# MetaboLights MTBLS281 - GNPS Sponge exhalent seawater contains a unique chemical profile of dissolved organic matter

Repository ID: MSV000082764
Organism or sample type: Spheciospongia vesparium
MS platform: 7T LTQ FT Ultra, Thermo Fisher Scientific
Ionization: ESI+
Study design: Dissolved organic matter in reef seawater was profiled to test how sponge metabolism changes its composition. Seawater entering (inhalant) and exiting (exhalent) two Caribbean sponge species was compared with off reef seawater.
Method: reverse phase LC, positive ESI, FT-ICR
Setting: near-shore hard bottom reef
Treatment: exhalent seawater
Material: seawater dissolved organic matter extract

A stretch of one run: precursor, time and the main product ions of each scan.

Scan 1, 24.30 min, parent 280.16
VS (above 50% of base peak): 205.9532. S (15-50%): 204.9261,149.0517. M (4-15%): 262.0988,149.9846,263.0799,236.1383. W (below 4%): 168.0668,234.1336,204.2374,252.2540.

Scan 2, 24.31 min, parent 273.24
VS (above 50% of base peak): 255.1624. M (4-15%): 231.1092,256.1558,245.0434,227.0635,214.0711,213.1329,215.2016. W (below 4%): 230.1266,236.9223,136.0435,149.1237,156.9472,238.1745,240.9990,199.1640,175.1118,240.0914.

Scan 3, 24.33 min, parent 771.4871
VS (above 50% of base peak): 771.4917. S (15-50%): 685.4017. M (4-15%): 645.2422,419.0703. W (below 4%): 347.1056,375.3298,537.3092,727.3895,643.2306,735.1852,507.4527,726.7388,273.3158,671.7714,523.0754,331.2734,405.1026,551.3915.

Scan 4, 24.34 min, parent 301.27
VS (above 50% of base peak): 283.0263. S (15-50%): 284.1609,255.0597,265.0421. M (4-15%): 245.2378,227.1636,229.0332,273.1587,257.1090,258.9251,251.1339,241.0876,160.0879,240.1213,171.0941,189.0359. W (below 4%): 231.1908,239.1480.

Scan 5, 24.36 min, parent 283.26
VS (above 50% of base peak): 265.2161. S (15-50%): 247.2017. M (4-15%): 227.0722,213.0512,199.0533,237.0917,251.1754,266.1995,239.2104,255.1242,223.1353,185.0582. W (below 4%): 240.0168,195.1574,241.9469,256.1434,183.0346,209.0732.

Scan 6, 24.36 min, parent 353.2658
VS (above 50% of base peak): 335.0923. S (15-50%): 317.1692,307.0860,309.2260. M (4-15%): 310.2331,293.1906,312.2419,281.1429,325.1435,336.2199,295.2109,294.3051,321.0291,208.1681,292.1773,235.1632,337.2613,174.9043.

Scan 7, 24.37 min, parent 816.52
VS (above 50% of base peak): 730.3599,729.1954,807.4547. S (15-50%): 780.5075,615.4213,538.2346,642.6578,702.2602,552.4763,403.4065,484.5325,687.9546. M (4-15%): 592.4031,404.0309,524.4141,303.2103,657.8901,442.1225.

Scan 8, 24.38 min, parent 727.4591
VS (above 50% of base peak): 641.3040. S (15-50%): 709.2700,435.3203,691.2777,683.4243,679.0790. M (4-15%): 601.2672,595.4204,375.3446,214.0710,345.9619,463.4384,474.2402,669.3652,625.8342,628.3507,507.6784,647.0383.

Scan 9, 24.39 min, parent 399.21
VS (above 50% of base peak): 381.0253. S (15-50%): 345.0776,349.0084,363.0987. M (4-15%): 309.1289,277.2078,291.2817,313.0978,399.2059,382.2568. W (below 4%): 366.9973,353.1658,327.2875,299.2753,355.2349,296.8735.

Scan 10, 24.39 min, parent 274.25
VS (above 50% of base peak): 256.1364. S (15-50%): 257.1517,215.0928,246.0796. M (4-15%): 214.2229,218.1969,228.2742,144.9012,229.0924,200.1901,232.1714,238.2571,197.1372,220.2371,146.9651,230.1069,192.2279,265.0483.

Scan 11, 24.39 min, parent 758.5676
VS (above 50% of base peak): 740.1699. S (15-50%): 741.2339,593.1752,722.2117,398.2469,711.6415. M (4-15%): 574.1794,311.2472,741.7556,598.2504,605.3889,725.9207,471.0904,543.3279,682.6724,729.9189,612.2345,348.9476.

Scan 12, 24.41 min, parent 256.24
VS (above 50% of base peak): 210.1524,192.1501. S (15-50%): 209.1827,191.0735. M (4-15%): 238.0969,228.0779,136.0490. W (below 4%): 200.1740,224.2213,214.1869,239.2180,196.0027,197.1428.

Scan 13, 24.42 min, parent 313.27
VS (above 50% of base peak): 281.0435,295.0258. S (15-50%): 263.1531. M (4-15%): 271.0624,296.3219,285.1512,255.1886,277.1913,171.1111,269.0143,244.8432,257.0099,268.1274,199.0643,272.0229. W (below 4%): 304.2776,188.9467,299.2463.

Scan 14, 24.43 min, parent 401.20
VS (above 50% of base peak): 383.0293. S (15-50%): 351.1960. M (4-15%): 291.2576,347.1611,344.9618,341.2502,384.2202,357.1116,355.2363,365.2680,369.1171,308.8842,295.1470,362.8936,277.1726. W (below 4%): 179.1583,233.1293,382.2408.

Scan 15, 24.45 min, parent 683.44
VS (above 50% of base peak): 597.1660,665.0579. S (15-50%): 557.3856,639.2944,419.2782. M (4-15%): 391.0715,287.3284,271.2395,626.0322,519.2469,301.2290,463.3669,316.3297,583.1309,611.4619,257.1474,334.0416,331.1768.

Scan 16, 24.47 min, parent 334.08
VS (above 50% of base peak): 316.1460. S (15-50%): 306.0831,315.0669,317.0349,290.2581. M (4-15%): 272.1126,319.0672,212.1797,288.1058,287.1266,261.2165,260.2585,288.8254,275.1966,307.3245,216.9551,305.3516,276.0060.

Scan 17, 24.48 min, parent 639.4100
VS (above 50% of base peak): 553.4163,620.9581,513.2943. S (15-50%): 511.3641,581.1794,375.2357,359.3313,603.2111,303.1418,450.5255,475.3539,457.0398,577.8972,595.5381,555.4266,600.2501,451.4891,271.2502.

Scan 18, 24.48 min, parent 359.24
VS (above 50% of base peak): 341.0781,359.2386. S (15-50%): 342.1493,331.1837. M (4-15%): 313.1547,299.2013,247.0414,328.2190,281.2349,303.0643,327.1005,323.2229,315.2693,298.0834,343.1052,256.2685,230.7378,251.1927.

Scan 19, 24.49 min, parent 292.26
VS (above 50% of base peak): 219.1605. S (15-50%): 274.1278. M (4-15%): 264.1041,275.0920,232.1793,217.8767,265.1925. W (below 4%): 205.0342,257.1227,208.1292,151.9481,250.1805,251.1704,196.0696,234.2884,212.2447,277.9696,275.9398.

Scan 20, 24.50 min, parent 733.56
VS (above 50% of base peak): 697.1466,688.9861. S (15-50%): 715.0967,261.2416,718.2566,606.3375,587.0336,698.2942,715.8005,539.3544,368.2832,675.3668,498.2829,689.8142,710.9105,553.4049. M (4-15%): 267.1000,353.3217.

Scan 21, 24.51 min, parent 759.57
VS (above 50% of base peak): 741.2232,701.0023,741.7657,618.2448,723.4014,223.0137. S (15-50%): 701.5150,552.5514,532.7274,742.2979,619.3811,691.2539,631.5325,464.9298,503.1361,677.3687,672.6158,613.2842.

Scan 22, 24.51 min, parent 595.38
VS (above 50% of base peak): 509.2420,577.0511,469.3614. S (15-50%): 419.3363,331.1043,551.2431,524.3992,467.6776,561.4849,504.9564. M (4-15%): 315.3653,553.9745,470.7325,347.2778,533.0814,371.7529,413.1853,303.3086.

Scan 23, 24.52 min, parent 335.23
VS (above 50% of base peak): 317.0903. M (4-15%): 318.2354,299.1617,275.1190,281.1838,305.2969,290.1414,261.2769,238.1063,201.1070,248.9943,273.1204,177.0894. W (below 4%): 302.8798,183.1897,212.0774,274.2471,276.0746.

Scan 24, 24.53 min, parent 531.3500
VS (above 50% of base peak): 531.3476. S (15-50%): 513.2004. M (4-15%): 331.1054,487.1377,514.1419,403.4050,332.0603,443.0767. W (below 4%): 398.8176,422.0688,494.7680,469.2295,237.0539,477.3676,485.2104,499.2315,381.2795,495.5907.

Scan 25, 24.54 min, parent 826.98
VS (above 50% of base peak): 817.6533,698.3890. S (15-50%): 788.3133,729.5525,721.5035,765.2159,782.4517,547.2971,591.3629,299.1258,706.6662,617.1223,790.9663,808.2161,478.5321,809.2051. M (4-15%): 340.8657,552.5000.

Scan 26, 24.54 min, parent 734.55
VS (above 50% of base peak): 716.2113,606.5159,717.4984,674.3544. S (15-50%): 366.1123,489.0686,684.8370,474.3322,687.9573,422.3014,698.3422,395.3917,464.5332,539.7642,321.3687,702.2816,384.3770. M (4-15%): 425.2801.

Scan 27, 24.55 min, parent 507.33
VS (above 50% of base peak): 421.2412,489.2831,488.7008. S (15-50%): 243.1823,448.7622,462.0767,471.3320,486.7917,381.3088,392.3997,410.1263,472.2516,331.1367. M (4-15%): 490.3146,391.2859,185.8040,333.3839,281.1191.

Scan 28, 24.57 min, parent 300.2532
VS (above 50% of base peak): 89.8702. S (15-50%): 282.1920. M (4-15%): 283.1705,256.2384,272.2430,286.2639,242.1042,161.0563,215.1926,227.1102,264.1718,255.1457,241.1715,151.1117,236.0891,265.0609,268.1115,273.2297.

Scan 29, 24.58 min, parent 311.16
VS (above 50% of base peak): 293.1062,156.9860,174.9315. S (15-50%): 131.1198. M (4-15%): 275.2042,294.2004,267.1648,265.1738,219.0815,255.0471,253.2541,223.1700,119.0110,269.1055,268.2300,143.0359,227.2484,187.1320.

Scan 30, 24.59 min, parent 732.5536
VS (above 50% of base peak): 714.3708. S (15-50%): 453.3152,317.1604,313.1588,340.3701,705.6639,622.0730,604.3994,686.4446. M (4-15%): 670.3229,462.0664,419.0779,479.2871,697.4434,605.1115,351.0467,388.0515,696.4899.

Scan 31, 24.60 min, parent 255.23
VS (above 50% of base peak): 209.1509,237.0241. S (15-50%): 191.1252. M (4-15%): 219.1464,212.9521,223.0729,135.0927,109.0668,185.1573. W (below 4%): 205.1631,125.0716,149.0842,95.0333,210.0425,238.1083,240.0515,111.0170,199.1070.

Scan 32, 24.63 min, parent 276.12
VS (above 50% of base peak): 258.2283. S (15-50%): 216.1531,234.2164,259.2148,232.1064,248.1974,230.2171,233.0355,231.1158,201.0302. M (4-15%): 205.9944,218.2480,162.0206,167.8717,217.1148,245.1376,197.9893,257.3057.

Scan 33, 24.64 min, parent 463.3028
VS (above 50% of base peak): 445.1187,337.1133. S (15-50%): 377.1493,338.2126,378.0818,446.0910,419.1029. M (4-15%): 416.4589,291.1376,308.2302,339.1737,348.0418,346.7137,198.8629,382.9800,365.2681,398.7852,420.2145.

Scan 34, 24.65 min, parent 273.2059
VS (above 50% of base peak): 241.0132. S (15-50%): 199.0921. M (4-15%): 258.9651,217.0515,255.1413,185.1260.

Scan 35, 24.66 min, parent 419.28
VS (above 50% of base peak): 401.1583,293.0932. S (15-50%): 171.0521,375.2830,373.3004,334.3445. M (4-15%): 361.2501,294.1233,400.2349,402.2224,376.0580,404.9260,199.0998,360.3641,305.2191,333.2394,410.1602,267.0924.

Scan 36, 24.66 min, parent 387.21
VS (above 50% of base peak): 349.2338. S (15-50%): 369.1332. M (4-15%): 331.2207,387.2104,351.1719,343.3959,313.0320,355.3152,359.0931. W (below 4%): 341.4021,307.0699,370.1685,345.3406,298.9459.

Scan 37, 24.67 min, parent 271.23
VS (above 50% of base peak): 253.1051. S (15-50%): 254.0279. M (4-15%): 235.1958,229.0488,239.1023,200.9416,211.2068,243.1490,225.1025,215.1975,217.1867,176.9180,226.1580,227.0555,185.1424. W (below 4%): 256.1711,121.1323,241.1098.

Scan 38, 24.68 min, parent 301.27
VS (above 50% of base peak): 283.2406. S (15-50%): 255.1952,284.2091,273.0703. M (4-15%): 265.2390,286.1079,200.7756,241.0373,245.0662,202.9786,272.1148,227.2168,242.0085,271.3217,269.0181,259.2846,187.0972,260.2679.

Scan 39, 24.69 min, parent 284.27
VS (above 50% of base peak): 266.2093. S (15-50%): 229.2502,267.0675. M (4-15%): 238.1093,248.2505,200.0749,242.1154,249.1859,224.1488,197.1244,214.1676,241.0751,215.2122,239.1425,227.2375. W (below 4%): 225.0822,150.1721,240.1134.

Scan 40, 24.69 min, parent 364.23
VS (above 50% of base peak): 310.2211,346.0740. S (15-50%): 248.1249. M (4-15%): 347.2923,332.1452,336.0835,306.3302,337.2985,292.1620,320.3202,350.1781,305.0800,331.2612,345.1098,220.1587. W (below 4%): 348.2009,321.0707,328.0135.

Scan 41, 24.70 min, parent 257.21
VS (above 50% of base peak): 239.1059. S (15-50%): 207.0981,225.1777,240.0785. M (4-15%): 229.1200,198.0605,212.2464,242.9670,197.0249,189.1586,214.0974,201.1910,213.2066,215.1848,202.0700,221.1948,226.2047,145.8485.

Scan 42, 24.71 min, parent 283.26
VS (above 50% of base peak): 265.1527. S (15-50%): 247.1801. M (4-15%): 255.0670,266.0735,241.1733,185.0301,222.9716,227.1741,171.0808,213.0971,238.2853,237.1363,215.2563. W (below 4%): 167.1113,199.0960,149.0424,152.9265,269.1646.

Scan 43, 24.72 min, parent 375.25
VS (above 50% of base peak): 357.0786. S (15-50%): 249.0877,358.1609,330.1976,356.1319,329.2562,339.2493,318.1110. M (4-15%): 315.1553,360.0315,317.1761,333.1371,314.1714,307.2537,225.1299,331.2008,293.2024,253.2103.

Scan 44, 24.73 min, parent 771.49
VS (above 50% of base peak): 753.1606,725.0394,493.2453,641.5665,533.0446,683.1208,750.0540. S (15-50%): 685.4721,671.0897,554.6641,709.4267,658.4950,441.0534,402.9154,738.8951,678.8729,667.1448,454.9568.

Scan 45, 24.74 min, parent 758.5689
VS (above 50% of base peak): 740.5953,427.1757,699.0364,581.0991,741.4816,727.2196,722.1569. S (15-50%): 669.2502,442.5111,497.4210,424.0759,478.4216,659.7458,713.6638,631.6528,449.4230,568.2144,302.0729.

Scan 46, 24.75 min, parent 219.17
VS (above 50% of base peak): 201.0743,203.0778. S (15-50%): 149.1588,190.9791,177.0450. M (4-15%): 201.9964,161.2119,159.0327,204.1161,151.1578,173.0535,135.0657,163.1719,147.1195,189.1169,121.0587,169.0149,176.1967.

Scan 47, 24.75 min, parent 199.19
VS (above 50% of base peak): 181.0647. S (15-50%): 156.9290,171.1275,121.9614,112.0119,83.0974,181.9572,163.1151,143.0134,84.0811,96.9628. M (4-15%): 152.9821,110.9197,140.0393,114.1092,125.8980,136.0215,107.0712.

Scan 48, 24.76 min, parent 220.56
VS (above 50% of base peak): 202.0124,203.0463. S (15-50%): 178.0355,204.2430,179.1513,205.0502,192.0596,192.9872,161.0673. M (4-15%): 177.1124,179.9980,191.1938,138.1634,149.9955,136.0635,163.0495,175.0437,173.8108.

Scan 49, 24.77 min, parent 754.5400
VS (above 50% of base peak): 695.3552. S (15-50%): 691.2085,708.0950. M (4-15%): 737.2281,674.3359,573.2459,398.2577,718.4575,343.4170,709.2280,634.3154,482.3049,499.2647,736.4823,451.3098,467.3203,571.4230,697.0651.

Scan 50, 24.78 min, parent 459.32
VS (above 50% of base peak): 441.2057,442.1926. S (15-50%): 413.0803,423.1905,431.1527,389.2004,416.3983. M (4-15%): 395.1709,417.3831,379.1901,331.0806,415.0805,385.1798,370.7781,398.6702,401.7262,318.9736,291.1275.

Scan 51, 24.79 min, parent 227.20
VS (above 50% of base peak): 209.1163. S (15-50%): 191.0109,212.1275,158.8465. M (4-15%): 184.9645,157.1136,153.1651,181.0628,168.0448,199.0114,210.0374,164.9448,213.0212. W (below 4%): 169.8038,114.0160,167.0283,182.9908,181.8031.

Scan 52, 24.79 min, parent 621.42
VS (above 50% of base peak): 603.2218,575.0621. S (15-50%): 578.2441,493.1674,611.4692,585.2120,361.0909,412.9202,552.4434,604.5015,338.3021,447.4836,372.2678,548.1329. M (4-15%): 534.3095,335.1836,329.3003,540.9619.

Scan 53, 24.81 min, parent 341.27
VS (above 50% of base peak): 323.1248. S (15-50%): 313.2437. M (4-15%): 169.1227,324.0769,305.0873,299.1432,174.1825,239.0637,298.2075,306.2392,278.2468,278.9738,285.1952,172.8982,213.1803,245.8495,242.9160,287.3273.

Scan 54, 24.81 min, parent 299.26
VS (above 50% of base peak): 281.1617. M (4-15%): 271.1737,241.0850,253.1310,282.1593,240.2147,239.0398,263.1560,267.2665,258.0830,243.1115,257.2082,197.0617. W (below 4%): 211.1818,254.8887,227.0666,193.2135,222.0645.

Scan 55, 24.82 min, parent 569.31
VS (above 50% of base peak): 551.2741,550.6674. S (15-50%): 523.1636,493.2231,531.4720,511.6790,533.1428,453.0722,333.0714,534.0162,507.3024,327.1112,527.2521,498.3192,525.5440,509.4274,529.7210,552.3080.

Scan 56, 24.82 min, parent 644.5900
VS (above 50% of base peak): 627.3015,608.1194. S (15-50%): 584.3553,609.1286,572.0012,563.2399,617.4664,517.0594,456.9187,601.2725,403.3474,616.2369,541.4888,413.3119,555.3469,524.0776,440.1635,626.6133.

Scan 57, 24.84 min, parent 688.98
VS (above 50% of base peak): 671.1936. S (15-50%): 644.3356,645.4551,660.2836,518.2621,586.1285,642.0006,669.9722,638.1837,542.3420,560.5546,657.2510,630.2550,626.2220,390.4084,625.3237,628.8685,557.1514.

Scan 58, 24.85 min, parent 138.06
VS (above 50% of base peak): 95.9668,96.9066,120.9708,68.9647. S (15-50%): 110.9639,81.9318,120.1402. M (4-15%): 94.0836.

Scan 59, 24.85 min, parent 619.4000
VS (above 50% of base peak): 282.7763,539.1957,419.2043,602.1494,583.3908,589.2525,611.0520,399.2361. S (15-50%): 397.0827,532.7386,601.2399,592.0795,576.2347,584.3022,292.3176,478.3068,364.2280,483.0314.

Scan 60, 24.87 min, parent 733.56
VS (above 50% of base peak): 725.0361,688.9526,696.9763,698.1962. S (15-50%): 714.9778,559.1713,524.2596,363.7482,362.0836,695.6805,386.9470,653.2051,357.0374,216.8732,597.5604,625.3660,565.2268,689.4584.
